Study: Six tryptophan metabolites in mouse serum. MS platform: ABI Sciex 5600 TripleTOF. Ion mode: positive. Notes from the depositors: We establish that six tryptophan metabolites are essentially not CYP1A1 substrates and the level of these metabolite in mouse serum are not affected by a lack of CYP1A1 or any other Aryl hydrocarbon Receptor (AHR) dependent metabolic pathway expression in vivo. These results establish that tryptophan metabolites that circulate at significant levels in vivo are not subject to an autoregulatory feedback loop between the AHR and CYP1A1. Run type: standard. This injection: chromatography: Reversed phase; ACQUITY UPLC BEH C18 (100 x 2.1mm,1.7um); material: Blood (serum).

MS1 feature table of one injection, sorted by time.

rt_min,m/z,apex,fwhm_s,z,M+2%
18.43,816.063,1.7e3,44,-,-
18.43,397.182,1.4e3,13,-,-
18.48,804.565,1.6e3,26,-,-
18.48,748.578,1.5e3,36,-,-
18.48,822.076,1.4e3,31,-,-
18.48,759.638,1.4e3,23,-,-
18.48,900.562,1.2e3,18,-,-
18.52,813.561,2.3e3,13,-,-
18.56,808.013,2.4e3,44,-,-
18.56,802.051,2.4e3,54,-,-
18.56,843.456,2.3e3,49,-,-
18.56,422.264,1.7e3,91,-,-
18.56,805.574,1.4e3,28,-,-
18.56,785.102,1.3e3,21,-,-
18.56,829.065,1.2e3,41,-,-
18.56,397.833,1.1e3,18,-,-
18.61,826.573,3.6e3,16,-,-
18.61,871.881,1.2e3,10,-,-
18.61,933.502,1.1e3,34,-,-
18.65,812.609,2.1e5,104,-,-
18.65,829.571,2.5e3,36,1,-
18.65,457.348,2.4e3,28,-,-
18.65,760.661,2.1e3,21,-,-
18.65,434.763,2.1e3,142,2,-
18.65,839.561,2.0e3,54,1,-
18.65,834.067,1.5e3,18,-,-
18.65,809.066,1.4e3,13,-,-
18.65,788.546,1.3e3,13,-,-
18.65,413.778,1.2e3,23,-,-
18.65,809.093,1.1e3,21,-,-
18.69,802.552,2.0e3,13,-,-
18.69,819.584,1.6e3,21,-,-
18.69,816.590,1.3e3,16,-,-
18.69,840.051,1.2e3,28,-,-
18.69,849.628,1.2e3,21,-,-
18.74,815.622,3.3e3,109,1,-
18.74,896.046,3.3e3,60,-,-
18.74,827.058,2.9e3,26,-,-
18.74,793.554,2.8e3,88,-,-
18.74,758.564,2.1e3,106,1,-
18.74,839.075,1.6e3,23,-,-
18.74,932.513,1.4e3,23,-,-
18.74,888.518,1.2e3,28,-,-
18.74,824.618,1.1e3,21,-,-
18.78,813.613,4.2e4,186,-,-
18.78,796.615,4.1e3,28,-,-
18.78,784.097,2.5e3,36,-,-
18.78,807.572,2.4e3,52,-,-
18.78,833.635,1.3e3,18,-,-
18.78,818.074,1.1e3,49,-,-
18.82,744.551,3.3e3,36,-,-
18.82,779.569,2.1e3,47,-,-
18.82,833.082,2.0e3,34,-,-
18.82,808.060,2.0e3,26,-,-
18.82,803.581,1.7e3,21,-,-
18.82,745.565,1.6e3,26,-,-
18.82,758.153,1.4e3,23,-,-
18.82,319.160,1.1e3,104,-,-
18.86,832.579,2.8e4,158,1,-
18.86,826.549,2.2e3,23,-,-
18.86,796.072,2.0e3,16,-,-
18.86,850.555,1.3e3,21,-,-
18.86,799.664,1.1e3,65,1,-
18.86,908.505,1.1e3,13,-,-
18.91,768.581,3.8e3,18,-,-
18.91,827.555,2.3e3,13,-,-
18.91,758.570,2.1e3,41,1,-
18.91,800.603,1.7e3,13,-,-
18.91,785.090,1.6e3,18,-,-
18.91,400.268,1.4e3,44,-,-
18.91,786.104,1.2e3,21,-,-
18.95,797.620,2.4e3,18,-,-
18.95,798.091,1.7e3,16,-,-
18.95,434.267,1.7e3,21,-,-
18.95,479.332,1.6e3,10,-,-
18.95,784.084,1.5e3,18,-,-
18.95,848.548,1.5e3,34,-,-
18.95,876.567,1.4e3,18,-,-
18.95,764.602,1.4e3,23,-,-
18.95,838.619,1.3e3,18,1,-
18.95,810.073,1.3e3,16,-,-
18.95,825.556,1.2e3,21,-,-
18.95,425.781,1.1e3,36,-,-
18.95,842.600,1.1e3,26,-,-
18.95,759.165,1.1e3,39,-,-
18.99,830.579,1.9e3,18,-,-
18.99,759.638,1.8e3,21,-,-
18.99,745.549,1.7e3,23,-,-
18.99,860.609,1.6e3,13,1,-
18.99,806.561,1.5e3,16,-,-
18.99,848.558,1.4e3,21,-,-
18.99,819.598,1.4e3,26,-,-
18.99,825.570,1.2e3,26,-,-
18.99,184.075,1.1e3,23,-,-
18.99,862.623,1.0e3,21,-,-
19.04,793.556,2.5e3,18,-,-
19.04,768.547,1.6e3,26,-,-
19.04,399.310,1.2e3,8,-,-
19.04,892.544,1.1e3,16,-,-
19.08,817.575,3.0e3,18,-,-
19.08,800.617,1.8e3,10,-,-
19.08,849.548,1.5e3,18,-,-
19.08,840.070,1.4e3,18,-,-
19.08,806.069,1.3e3,26,-,-
19.08,309.129,1.1e3,57,-,-
19.08,432.263,1.0e3,18,-,-
19.12,424.776,3.5e3,129,2,-
19.12,412.777,3.4e3,47,2,-
19.12,808.078,1.7e3,21,-,-
19.12,809.083,1.6e3,21,-,-
19.12,720.577,1.3e3,26,-,-
19.12,824.556,1.2e3,31,-,-
19.17,821.077,2.3e3,34,1,-
19.17,794.560,1.1e3,16,-,-
19.17,876.584,1.1e3,10,-,-
19.21,932.501,1.7e3,16,1,-
19.21,908.504,1.6e3,10,-,-
19.21,882.490,1.3e3,13,-,-
19.51,370.834,1.1e3,21,1,-
